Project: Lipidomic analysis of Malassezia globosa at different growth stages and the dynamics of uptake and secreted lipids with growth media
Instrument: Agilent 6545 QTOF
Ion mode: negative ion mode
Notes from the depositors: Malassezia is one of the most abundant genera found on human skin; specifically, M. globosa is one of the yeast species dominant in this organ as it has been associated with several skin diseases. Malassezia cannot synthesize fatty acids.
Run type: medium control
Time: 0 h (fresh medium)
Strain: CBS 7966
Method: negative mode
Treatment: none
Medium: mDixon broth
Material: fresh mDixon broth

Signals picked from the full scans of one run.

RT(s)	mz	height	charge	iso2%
1144	558.332	1.2e3	-	-
1145	157.012	1.4e3	-	-
1147	201.022	1.1e3	-	-
1147	680.623	1.5e3	-	-
1147	173.006	1.1e3	-	-
1148	149.004	1.4e3	-	-
1148	1398.238	1.3e3	-	-
1148	681.623	1.2e3	-	-
1149	1399.235	1.5e3	-	-
1149	1176.181	1.4e3	-	-
1149	340.205	1.0e3	-	-
1150	461.331	1.4e3	-	-
1150	248.025	1.3e3	-	-
1151	207.011	1.2e3	-	-
1151	1310.125	1.2e3	-	-
1151	1559.125	1.1e3	-	-
1151	1248.220	2.5e3	-	-
1151	472.315	1.1e3	-	-
1152	175.003	2.5e3	-	-
1152	1247.219	2.3e3	-	-
1153	1249.218	2.6e3	1	-
1153	1400.235	1.4e3	-	-
1153	1311.126	1.2e3	1	-
1153	462.314	1.6e3	-	-
1153	161.004	1.1e3	-	-
1153	223.029	2.1e3	-	-
1153	248.960	1.3e3	-	-
1154	313.079	2.2e3	-	-
1155	1538.357	1.3e3	1	88
1156	165.041	2.8e3	-	-
1156	132.013	1.7e3	-	-
1157	175.874	1.2e3	-	-
1157	936.113	1.8e3	1	-
1158	1025.164	1.1e3	-	-
1159	1097.203	3.3e3	-	-
1159	935.113	1.6e3	-	-
1159	1429.119	1.3e3	-	-
1159	1560.126	1.8e3	1	-
1159	1427.122	1.1e3	-	-
1160	513.329	1.5e3	-	-
1160	875.147	1.2e3	-	-
1160	1428.121	1.2e3	-	-
1160	249.020	1.1e3	-	-
1161	1503.157	2.9e3	-	-
1161	1430.119	1.2e3	-	-
1161	1499.159	2.9e3	-	-
1161	1563.123	1.5e3	-	-
1161	459.315	1.9e3	-	-
1162	415.321	1.5e3	-	-
1162	1505.156	1.4e3	-	-
1162	142.925	1.3e3	-	-
1162	1562.124	2.2e3	-	-
1162	163.003	1.4e3	-	-
1163	265.149	1.5e3	-	-
1163	170.833	1.3e3	-	-
1164	996.081	2.3e3	-	-
1164	1176.179	2.1e3	-	-
1164	1310.213	1.3e3	-	-
1164	1312.212	2.1e3	1	48
1164	461.330	1.5e3	-	-
1164	1251.217	1.4e3	1	46
1164	472.314	1.4e3	-	-
1164	1247.220	2.3e3	1	-
1165	1175.179	2.2e3	-	-
1165	997.079	2.1e3	1	-
1165	247.060	1.2e3	-	-
1165	428.307	1.1e3	-	-
1165	1250.218	2.6e3	-	-
1165	1085.131	2.5e3	1	109
1165	1177.179	2.1e3	1	55
1165	995.080	2.3e3	-	-
1165	1311.214	1.7e3	-	-
1166	103.002	2.9e3	-	-
1166	999.076	1.1e3	1	-
1167	443.319	1.1e3	-	-
1167	1504.156	2.1e3	-	-
1167	133.009	2.1e3	-	-
1167	128.998	1.1e3	-	-
1168	335.012	1.4e3	-	-
1168	206.014	1.2e3	-	-
1168	517.321	1.6e3	-	-
1168	112.006	1.3e3	-	-
1168	558.331	1.1e3	-	-
1169	461.331	1.7e3	-	-
1169	148.008	1.4e3	-	-
1169	162.006	1.2e3	-	-
1169	129.005	1.1e3	-	-
1170	460.315	2.4e3	-	-
1170	825.630	1.5e3	-	-
1170	559.327	1.4e3	-	-
1170	189.022	1.1e3	-	-
1171	157.014	1.8e3	-	-
1171	782.567	1.8e3	-	-
1171	1559.129	1.4e3	-	-
1172	531.318	3.1e3	-	-
1172	235.023	1.5e3	-	-
1173	147.009	2.2e3	-	-
1173	1176.180	1.5e3	-	-
1173	218.053	1.3e3	-	-
1173	248.971	1.3e3	-	-
1174	558.330	1.3e3	-	-
1174	205.052	1.1e3	-	-
1174	129.020	1.4e3	-	-
1175	118.996	1.3e3	-	-
1175	1249.221	1.2e3	-	-
1175	490.318	1.3e3	-	-
1175	104.997	2.3e3	-	-
1175	218.928	1.6e3	-	-
1175	1100.201	1.3e3	-	-
1175	461.331	1.2e3	-	-
1175	559.326	1.0e3	-	-
1176	1449.342	2.7e3	-	-
1177	112.006	1.2e3	-	-
1177	1448.344	1.1e3	-	-
1177	1450.341	3.0e3	1	-
1177	1453.340	1.5e3	1	51
1179	1097.202	1.2e3	-	-
1180	1277.102	2.5e3	1	-
1180	730.622	1.7e3	-	-
1180	340.204	1.2e3	-	-
1181	1098.203	1.4e3	-	-
1181	1306.299	1.4e3	1	72
1181	543.318	1.3e3	-	-
1182	473.313	2.6e3	-	-
1182	1282.099	1.2e3	-	-
1182	191.000	1.1e3	-	-
1182	1419.294	2.6e3	1	-
1182	204.997	2.3e3	-	-
1182	232.013	1.7e3	-	-
1182	297.048	1.6e3	-	-
1183	233.009	2.5e3	-	-
1183	415.325	1.3e3	-	-
1183	291.052	1.2e3	-	-
1183	1305.299	1.1e3	-	-
1183	157.012	1.0e3	-	-
1183	187.004	2.2e3	-	-
1183	429.269	1.3e3	-	-
1183	204.000	1.2e3	-	-
1184	290.054	1.2e3	-	-
1184	1281.101	1.8e3	-	-
1184	542.322	1.0e3	-	-
1185	186.007	1.7e3	-	-
1185	281.250	1.2e3	-	-
1185	457.300	1.1e3	-	-
1188	694.638	1.8e3	1	-
1188	118.997	1.3e3	-	-
1190	134.865	1.1e3	-	-
1190	1560.130	1.1e3	-	-
1190	113.003	1.3e3	-	-
1193	218.052	1.1e3	-	-
1195	415.322	1.3e3	-	-
1195	1613.374	1.1e3	-	-
1195	1615.372	1.0e3	1	-
1196	313.079	2.2e3	1	-
1196	223.028	2.1e3	-	-
1196	165.041	2.5e3	-	-
1199	309.175	1.2e3	-	-
1200	103.002	2.7e3	-	-
1200	501.308	1.0e3	-	-
1201	157.013	1.7e3	-	-
1202	255.234	1.3e3	-	-
1202	428.307	1.1e3	-	-
1204	415.320	1.6e3	-	-
1204	461.330	1.1e3	-	-
1205	257.937	1.1e3	-	-
1206	157.013	1.6e3	-	-
1207	234.026	1.3e3	-	-
1208	530.321	2.1e3	-	-
1208	145.016	1.1e3	-	-
1209	206.014	1.4e3	-	-
1209	218.032	1.3e3	-	-
1209	501.324	1.1e3	-	-
1211	513.328	1.4e3	-	-
1212	133.009	1.9e3	-	-
1212	139.007	1.6e3	-	-
1212	461.331	1.3e3	-	-
1212	128.999	1.1e3	-	-
1213	104.997	2.2e3	-	-
1213	174.007	1.6e3	-	-
1213	429.304	1.5e3	-	-
1214	755.626	1.9e3	-	-
1214	248.969	1.1e3	-	-
1214	189.022	1.1e3	-	-
1214	207.010	1.1e3	-	-
1214	1443.190	2.2e3	-	-
1214	1439.191	2.4e3	-	-
1215	143.901	2.6e3	-	-
1215	1440.192	3.0e3	-	-
1215	1442.191	3.0e3	-	-
1215	1444.189	1.4e3	-	-
1216	490.320	1.2e3	-	-
1216	219.029	1.2e3	-	-
1216	381.232	1.1e3	-	-
1216	1282.099	1.0e3	-	-
1216	1559.123	1.3e3	-	-
1216	112.006	1.1e3	-	-
1217	203.016	1.7e3	-	-
1217	1562.124	1.7e3	-	-
1217	762.603	1.3e3	1	-
1217	235.023	1.3e3	-	-
